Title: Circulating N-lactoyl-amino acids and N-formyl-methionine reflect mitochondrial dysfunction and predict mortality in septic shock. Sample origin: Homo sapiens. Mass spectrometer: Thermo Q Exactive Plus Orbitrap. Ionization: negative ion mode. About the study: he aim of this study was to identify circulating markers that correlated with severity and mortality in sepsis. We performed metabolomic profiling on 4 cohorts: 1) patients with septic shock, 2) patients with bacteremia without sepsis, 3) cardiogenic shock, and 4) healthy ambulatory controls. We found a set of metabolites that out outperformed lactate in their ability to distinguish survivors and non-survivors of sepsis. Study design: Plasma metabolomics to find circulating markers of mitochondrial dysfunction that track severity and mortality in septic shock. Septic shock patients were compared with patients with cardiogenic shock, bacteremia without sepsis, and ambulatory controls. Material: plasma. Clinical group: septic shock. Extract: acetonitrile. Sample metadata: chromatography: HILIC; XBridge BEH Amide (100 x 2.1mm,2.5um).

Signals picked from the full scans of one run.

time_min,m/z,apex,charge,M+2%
3.34,255.135,6.7e6,1,1
3.34,465.249,2.1e6,1,-
3.36,181.051,2.8e7,1,-
3.36,197.046,2.5e6,1,-
3.36,93.002,1.8e6,1,4
3.36,166.018,1.5e6,-,-
3.40,281.055,1.6e8,1,32
3.42,157.037,1.7e7,1,1
3.42,245.078,6.6e6,1,1
3.46,305.055,1.5e7,1,31
3.46,248.024,2.0e6,1,4
3.46,114.031,1.5e6,-,-
3.56,215.015,4.3e6,1,35
3.60,151.026,1.3e7,1,-
3.66,241.120,1.9e7,1,2
3.66,457.200,2.8e6,1,-
3.68,263.104,4.3e7,1,1
3.68,134.013,8.5e6,1,37
3.68,103.040,4.3e6,-,-
3.68,98.036,4.2e6,1,-
3.68,145.062,2.2e6,1,-
3.68,199.038,1.8e6,1,34
3.70,283.083,1.3e7,1,1
3.70,481.245,5.8e6,1,5
3.70,181.051,4.9e6,1,-
3.70,197.068,4.4e6,1,-
3.70,121.030,2.0e6,-,-
3.72,101.024,2.2e7,-,-
3.72,311.071,4.7e6,-,-
3.72,92.035,4.1e6,-,-
3.72,102.020,3.5e6,1,-
3.72,166.018,3.1e6,-,-
3.72,182.028,3.0e6,1,-
3.72,75.009,2.9e6,-,-
3.72,196.029,2.9e6,-,-
3.72,143.035,1.5e6,-,-
3.72,313.093,1.4e6,-,-
3.73,124.991,2.8e8,1,5
3.73,151.026,1.4e8,1,-
3.73,103.040,6.9e7,-,-
3.73,106.059,2.8e7,1,-
3.73,300.040,1.3e7,1,4
3.73,93.997,1.0e7,-,-
3.73,277.025,9.1e6,1,5
3.73,89.025,5.3e6,-,-
3.73,218.092,4.5e6,-,-
3.73,215.073,4.2e6,-,-
3.73,147.066,3.9e6,-,-
3.73,183.139,2.7e6,-,-
3.73,117.056,2.3e6,-,-
3.73,125.991,2.2e6,-,-
3.73,145.014,2.1e6,-,-
3.73,106.981,2.0e6,-,-
3.73,137.987,2.0e6,-,-
3.73,99.045,1.8e6,-,-
3.73,165.042,1.8e6,-,-
3.75,101.025,1.8e8,1,1
3.75,159.030,2.8e6,-,-
3.75,234.081,2.6e6,1,-
3.75,152.023,2.0e6,1,-
3.75,195.033,1.8e6,1,-
3.75,180.034,1.5e6,-,-
3.75,187.003,1.5e6,1,29
3.77,129.019,7.5e6,1,-
3.77,128.047,6.4e6,1,-
3.77,305.055,5.5e6,1,31
3.77,525.271,5.0e6,1,6
3.77,183.052,4.1e6,1,-
3.77,479.229,3.8e6,1,-
3.77,158.046,3.7e6,-,-
3.77,172.098,3.6e6,1,-
3.77,164.023,1.7e6,-,-
3.79,194.046,1.2e7,1,-
3.79,230.997,5.4e6,1,-
3.79,225.024,5.0e6,1,-
3.79,283.069,3.0e6,1,-
3.79,168.041,2.5e6,-,-
3.79,112.052,2.3e6,-,-
3.79,446.182,2.2e6,1,-
3.79,233.084,1.8e6,1,17
3.81,216.981,1.1e7,1,4
3.81,217.108,3.6e6,1,-
3.81,251.095,2.5e6,1,-
3.83,92.928,8.5e6,-,-
3.83,94.925,5.8e6,-,-
3.83,319.045,3.3e6,1,34
3.83,162.842,1.8e6,-,-
3.83,164.840,1.5e6,-,-
3.85,134.895,1.1e7,-,-
3.85,181.072,4.1e6,1,-
3.85,262.039,3.8e6,1,4
3.85,136.892,3.5e6,-,-
3.85,121.051,3.2e6,1,-
3.85,201.008,1.7e6,-,-
3.85,246.992,1.5e6,-,-
3.87,511.291,5.3e6,1,-
3.87,157.027,2.9e6,1,35
3.87,269.067,2.5e6,1,-
3.87,344.054,2.0e6,1,34
3.89,308.078,2.9e7,1,2
